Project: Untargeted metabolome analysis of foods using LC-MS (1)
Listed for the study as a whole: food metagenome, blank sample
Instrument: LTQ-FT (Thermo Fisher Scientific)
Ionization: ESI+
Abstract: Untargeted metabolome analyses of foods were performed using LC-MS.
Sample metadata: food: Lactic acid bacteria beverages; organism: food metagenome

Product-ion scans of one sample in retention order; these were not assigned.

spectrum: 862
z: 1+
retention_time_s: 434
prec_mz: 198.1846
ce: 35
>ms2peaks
66.9377[142] / 68.9233[125] / 81.0732[150] / 82.9377[658] / 85.8842[211]
93.0389[329] / 94.9689[185] / 97.1044[491] / 100.0457[170] / 106.9051[204]
114.0524[393] / 121.0723[408] / 124.0459[112] / 128.0896[169] / 156.8236[999]
163.0115[137] / 170.1721[118] / 180.1151[655]

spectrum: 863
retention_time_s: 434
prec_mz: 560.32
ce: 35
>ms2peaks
355.2548[999] / 488.9645[179] / 516.9692[593] / 518.8054[196] / 541.7759[578]
543.2689[715]

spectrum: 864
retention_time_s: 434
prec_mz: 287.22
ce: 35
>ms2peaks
176.0139[51] / 187.0251[237] / 188.9882[401] / 199.0331[481] / 200.9898[44]
203.1109[126] / 205.1946[121] / 217.0168[351] / 224.8209[738] / 227.1564[214]
232.2661[160] / 243.0294[69] / 244.8853[276] / 246.1162[250] / 251.2583[92]
269.0643[999] / 278.0621[94]

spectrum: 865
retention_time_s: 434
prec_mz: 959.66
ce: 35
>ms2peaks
809.8176[141] / 915.4401[103] / 921.2736[999]

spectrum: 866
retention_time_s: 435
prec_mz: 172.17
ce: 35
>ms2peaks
130.8710[999] / 153.9719[169] / 155.2038[60]

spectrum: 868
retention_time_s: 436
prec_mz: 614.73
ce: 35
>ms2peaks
332.5663[999] / 381.1144[253] / 525.5984[326] / 597.4943[913]

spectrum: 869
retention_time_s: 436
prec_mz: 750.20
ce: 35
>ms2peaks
569.7956[999] / 703.8343[598] / 731.4667[486] / 732.7242[740]

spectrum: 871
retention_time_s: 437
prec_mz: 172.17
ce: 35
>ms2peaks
99.8573[50] / 130.8410[999] / 144.0038[47] / 151.9902[48] / 154.1202[72]
154.8838[40]

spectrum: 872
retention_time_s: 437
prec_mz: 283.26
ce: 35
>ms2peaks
94.9632[88] / 109.1073[87] / 126.8747[93] / 149.1378[84] / 152.9088[92]
163.1953[69] / 165.0794[89] / 167.0596[61] / 177.0675[71] / 182.9252[58]
213.0359[121] / 225.0344[93] / 227.0414[146] / 241.8506[183] / 247.0740[164]
259.0219[59] / 265.2025[999] / 274.8176[53]

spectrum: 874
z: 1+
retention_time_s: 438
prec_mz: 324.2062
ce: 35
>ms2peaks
268.1306[999]

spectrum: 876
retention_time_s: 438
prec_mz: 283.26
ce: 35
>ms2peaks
177.1337[122] / 237.1992[183] / 239.2183[137] / 241.8058[413] / 247.2674[188]
262.2750[183] / 265.3236[999]

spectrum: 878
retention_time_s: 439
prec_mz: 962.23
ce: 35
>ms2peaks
902.9035[253] / 909.8111[576] / 941.6520[999]

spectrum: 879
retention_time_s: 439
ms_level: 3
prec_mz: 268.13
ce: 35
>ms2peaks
212.0674[999] / 252.2288[92]

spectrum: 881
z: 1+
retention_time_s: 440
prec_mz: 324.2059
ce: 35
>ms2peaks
268.1270[999]

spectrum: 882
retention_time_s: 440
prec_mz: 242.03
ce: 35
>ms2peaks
200.8156[999] / 214.0676[41] / 224.2625[127]

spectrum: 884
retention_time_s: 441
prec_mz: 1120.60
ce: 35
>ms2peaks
547.8190[999]

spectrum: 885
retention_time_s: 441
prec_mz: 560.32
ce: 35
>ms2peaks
352.2296[999] / 486.0749[292] / 500.8594[535]

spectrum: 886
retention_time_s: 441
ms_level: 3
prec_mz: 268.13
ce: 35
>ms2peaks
212.0597[999] / 252.1434[58]

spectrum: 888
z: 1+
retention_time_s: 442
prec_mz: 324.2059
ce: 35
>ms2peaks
268.1609[999]

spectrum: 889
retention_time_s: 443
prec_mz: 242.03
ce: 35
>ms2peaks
200.1719[81] / 200.8317[999] / 214.0406[61]

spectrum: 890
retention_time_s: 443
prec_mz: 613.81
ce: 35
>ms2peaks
515.4444[497] / 590.3055[999] / 595.3182[609] / 596.9323[351]

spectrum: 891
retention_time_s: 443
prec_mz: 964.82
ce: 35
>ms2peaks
369.5286[423] / 642.9233[302] / 883.3629[331] / 935.9310[999]

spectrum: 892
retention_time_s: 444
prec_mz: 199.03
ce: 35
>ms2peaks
79.0930[105] / 82.9107[97] / 83.8894[53] / 95.9064[55] / 96.9372[129]
98.0548[161] / 109.8978[90] / 121.0610[153] / 124.0061[66] / 124.9774[125]
128.1053[128] / 135.9123[86] / 153.1609[209] / 156.1522[128] / 157.9360[559]
163.0890[257] / 171.1552[115] / 181.1105[999]

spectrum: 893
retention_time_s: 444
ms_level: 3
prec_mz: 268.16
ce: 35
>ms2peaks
212.0308[999] / 252.1920[63]

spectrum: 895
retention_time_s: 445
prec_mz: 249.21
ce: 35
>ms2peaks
114.9312[335] / 116.8629[90] / 172.9061[999] / 174.9413[94] / 192.8999[59]
220.9506[114] / 230.9995[264]

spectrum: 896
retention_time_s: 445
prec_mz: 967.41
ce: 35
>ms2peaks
684.9625[217] / 765.3741[999] / 860.2802[447] / 949.5214[536]

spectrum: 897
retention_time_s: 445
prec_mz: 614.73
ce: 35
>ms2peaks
443.2461[418] / 485.5687[76] / 526.9710[68] / 596.7332[999] / 599.2249[249]

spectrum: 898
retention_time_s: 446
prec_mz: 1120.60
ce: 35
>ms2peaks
879.2532[780] / 890.0607[999] / 1050.8895[390] / 1109.7772[496]

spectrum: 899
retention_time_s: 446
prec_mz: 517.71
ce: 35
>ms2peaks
389.0994[79] / 435.2385[159] / 437.1790[345] / 471.7233[531] / 474.4824[745]
477.0839[129] / 488.1093[999] / 494.4371[183] / 498.7436[935] / 499.4684[202]
508.5443[689]

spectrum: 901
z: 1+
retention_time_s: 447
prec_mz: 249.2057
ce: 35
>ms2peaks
114.8760[179] / 172.9501[999] / 174.9147[119] / 203.0654[112] / 231.1980[83]

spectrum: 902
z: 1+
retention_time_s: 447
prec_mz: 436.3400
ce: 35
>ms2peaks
260.2822[62] / 391.1806[999] / 404.9753[56]

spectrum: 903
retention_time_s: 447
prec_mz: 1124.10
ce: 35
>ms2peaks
567.5603[999] / 614.9189[950] / 763.7396[650] / 881.1230[780]

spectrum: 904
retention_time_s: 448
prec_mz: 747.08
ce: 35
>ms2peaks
577.9997[942] / 594.1387[296] / 648.9245[999] / 684.7151[979] / 687.0313[500]
711.9594[905]

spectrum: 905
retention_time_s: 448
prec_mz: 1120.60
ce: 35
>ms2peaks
434.9420[486] / 666.2103[139] / 890.0413[999]

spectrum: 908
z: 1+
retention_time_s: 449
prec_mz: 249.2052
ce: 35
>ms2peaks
116.9193[106] / 158.9142[45] / 172.9797[999] / 175.1118[89] / 203.0527[60]
221.1185[48] / 231.2288[132]

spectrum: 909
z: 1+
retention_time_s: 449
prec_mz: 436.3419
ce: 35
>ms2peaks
260.3181[83] / 390.9353[999]

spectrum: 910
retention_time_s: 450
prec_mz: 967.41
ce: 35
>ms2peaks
514.0627[196] / 710.7457[218] / 860.5893[215] / 915.8546[246] / 937.5059[999]
946.9197[251]

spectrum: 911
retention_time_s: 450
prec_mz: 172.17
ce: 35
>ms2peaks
96.0299[50] / 130.8827[999] / 150.9490[141] / 153.8618[342]

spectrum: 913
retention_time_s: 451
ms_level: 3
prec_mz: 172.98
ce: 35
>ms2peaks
56.5498[230] / 113.7730[380] / 114.9790[174] / 116.8986[999] / 148.7877[195]

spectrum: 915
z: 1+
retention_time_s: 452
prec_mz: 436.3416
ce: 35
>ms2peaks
260.8644[87] / 278.9410[49] / 391.1078[999] / 428.3591[83]

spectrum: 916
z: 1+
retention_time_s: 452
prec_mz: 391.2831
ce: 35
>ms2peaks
100.0035[74] / 148.9866[889] / 150.0211[827] / 167.9137[49] / 280.0781[999]
321.0154[62] / 350.8214[101]

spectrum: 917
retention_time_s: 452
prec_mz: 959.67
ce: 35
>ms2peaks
833.1714[62] / 862.1789[94] / 956.9839[999]

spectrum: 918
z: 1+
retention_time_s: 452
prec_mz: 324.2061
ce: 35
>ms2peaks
268.1666[251] / 269.1750[999] / 288.9964[44]

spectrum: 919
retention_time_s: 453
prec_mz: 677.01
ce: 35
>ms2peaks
420.3350[417] / 612.7850[820] / 633.2017[999] / 658.5868[437]

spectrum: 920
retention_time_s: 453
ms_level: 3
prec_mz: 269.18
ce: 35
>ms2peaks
212.1277[296] / 213.1487[999] / 253.1292[48]

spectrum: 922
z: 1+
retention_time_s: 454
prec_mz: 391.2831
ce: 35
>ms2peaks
149.0446[813] / 149.8396[323] / 166.8666[59] / 261.8502[999] / 277.9162[77]
278.9830[369] / 279.9063[334] / 302.0423[122] / 350.7627[199] / 380.4005[490]

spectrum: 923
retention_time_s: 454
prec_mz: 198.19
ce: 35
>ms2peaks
68.9336[192] / 72.0784[147] / 78.9003[116] / 82.0028[141] / 83.0138[627]
92.9797[136] / 94.9895[179] / 97.0217[865] / 106.9751[261] / 111.1316[204]
114.0414[178] / 120.8869[277] / 123.8500[126] / 128.0006[109] / 135.0242[271]
151.9358[120] / 162.9964[252] / 180.1078[999]

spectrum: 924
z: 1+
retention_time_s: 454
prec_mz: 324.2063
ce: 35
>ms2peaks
268.1776[291] / 269.2762[999]

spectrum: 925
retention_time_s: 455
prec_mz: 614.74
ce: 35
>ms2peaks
368.6157[485] / 546.5308[999]

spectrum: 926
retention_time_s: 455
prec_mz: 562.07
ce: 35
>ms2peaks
141.3385[999]

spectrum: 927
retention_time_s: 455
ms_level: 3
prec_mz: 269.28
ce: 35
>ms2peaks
212.1739[304] / 213.0651[999] / 253.1093[115]

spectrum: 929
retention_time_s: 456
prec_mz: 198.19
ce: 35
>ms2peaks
71.8994[210] / 79.0219[129] / 80.8926[432] / 82.9717[745] / 86.1129[237]
97.0524[605] / 108.8796[384] / 111.0000[226] / 121.0644[999] / 125.1211[160]
128.0554[181] / 139.1842[243] / 142.0491[141] / 152.0304[195] / 153.8841[339]
156.9798[552] / 163.0179[475] / 180.0687[874]

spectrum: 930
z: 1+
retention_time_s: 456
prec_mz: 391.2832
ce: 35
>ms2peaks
149.0312[999] / 149.9121[111] / 167.0453[263] / 261.7731[497] / 277.9778[89]
279.1387[413] / 302.3666[134] / 303.7485[214] / 329.1127[57] / 350.8590[185]
380.3655[239]

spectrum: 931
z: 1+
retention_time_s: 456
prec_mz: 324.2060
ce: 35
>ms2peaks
268.1796[213] / 269.2544[999] / 289.0851[49] / 307.1294[67]

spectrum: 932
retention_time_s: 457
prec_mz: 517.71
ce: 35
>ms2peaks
436.6834[654] / 476.0352[166] / 499.7825[978] / 509.1873[999]

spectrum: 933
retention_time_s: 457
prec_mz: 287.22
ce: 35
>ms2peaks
114.9879[183] / 124.9590[377] / 154.8815[180] / 174.8712[666] / 186.8341[144]
188.9471[96] / 222.9191[792] / 224.9898[798] / 227.0235[330] / 228.8489[167]
231.2664[166] / 241.1879[81] / 242.9743[261] / 245.7254[999] / 258.8723[377]
268.2011[210] / 268.9972[879] / 276.0238[155]

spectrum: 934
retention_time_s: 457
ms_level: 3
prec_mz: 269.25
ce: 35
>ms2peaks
212.2146[299] / 213.1076[999] / 253.2189[156]

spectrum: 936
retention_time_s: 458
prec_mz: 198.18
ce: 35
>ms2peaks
66.9864[184] / 68.9901[332] / 78.9974[196] / 80.9700[399] / 82.9161[852]
86.0911[294] / 92.9070[352] / 97.0094[368] / 98.0750[160] / 99.9556[574]
106.9657[519] / 110.9278[381] / 121.1601[288] / 125.0595[198] / 128.0728[217]
156.1939[333] / 157.0963[364] / 180.0633[999]

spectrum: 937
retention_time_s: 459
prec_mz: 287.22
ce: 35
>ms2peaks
161.0064[229] / 199.1964[174] / 224.9962[90] / 242.0492[308] / 269.3212[999]

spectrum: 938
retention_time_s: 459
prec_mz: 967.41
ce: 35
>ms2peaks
772.7761[999] / 774.1741[663] / 925.4940[642]

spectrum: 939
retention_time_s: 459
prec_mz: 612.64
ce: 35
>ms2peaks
449.9192[331] / 517.2812[596] / 521.3592[787] / 568.3732[213] / 575.4094[515]
578.1193[272] / 584.0034[616] / 594.0460[486] / 595.6198[999]

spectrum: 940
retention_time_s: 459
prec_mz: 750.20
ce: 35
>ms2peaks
732.7673[999]

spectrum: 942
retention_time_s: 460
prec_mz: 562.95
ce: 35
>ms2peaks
392.2977[341] / 454.5411[706] / 459.9818[444] / 481.2010[917] / 486.0019[249]
500.5859[862] / 515.0225[480] / 539.3900[999] / 544.0257[426] / 544.8881[439]

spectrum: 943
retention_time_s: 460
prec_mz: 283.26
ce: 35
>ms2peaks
120.8490[46] / 240.9735[64] / 241.9499[130] / 247.1700[354] / 265.2661[999]

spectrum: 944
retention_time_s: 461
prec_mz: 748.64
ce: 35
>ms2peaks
330.7597[999] / 553.6879[919]

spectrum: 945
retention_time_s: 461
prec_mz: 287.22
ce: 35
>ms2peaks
122.8395[71] / 181.0757[69] / 185.2049[77] / 196.9686[109] / 198.9085[147]
209.1010[187] / 223.0293[154] / 224.8366[186] / 245.1161[60] / 245.8191[256]
266.9950[116] / 269.1527[999]

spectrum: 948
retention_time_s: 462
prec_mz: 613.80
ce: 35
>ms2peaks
516.1299[626] / 577.2062[751] / 577.8391[692] / 595.6227[999]

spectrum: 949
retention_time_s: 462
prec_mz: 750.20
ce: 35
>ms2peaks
548.2236[76] / 660.4595[999] / 701.1140[118] / 705.2958[607]

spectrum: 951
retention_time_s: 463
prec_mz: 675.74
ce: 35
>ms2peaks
345.0248[120] / 364.6896[256] / 580.5112[98] / 628.8466[159] / 639.0769[252]
640.1212[109] / 665.4926[860] / 666.4748[999]

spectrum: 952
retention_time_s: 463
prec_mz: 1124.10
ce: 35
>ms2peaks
688.9644[288] / 899.0378[999] / 971.0345[879] / 991.5110[290]

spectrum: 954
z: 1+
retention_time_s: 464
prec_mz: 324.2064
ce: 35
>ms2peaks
268.1812[999]

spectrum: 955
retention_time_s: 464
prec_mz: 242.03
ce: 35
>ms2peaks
200.8801[999] / 223.1030[40]

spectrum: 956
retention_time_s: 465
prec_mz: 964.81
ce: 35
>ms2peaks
290.3447[270] / 633.5125[999] / 810.4110[200]

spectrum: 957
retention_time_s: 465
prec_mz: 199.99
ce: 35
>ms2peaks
69.0353[188] / 159.0741[999]
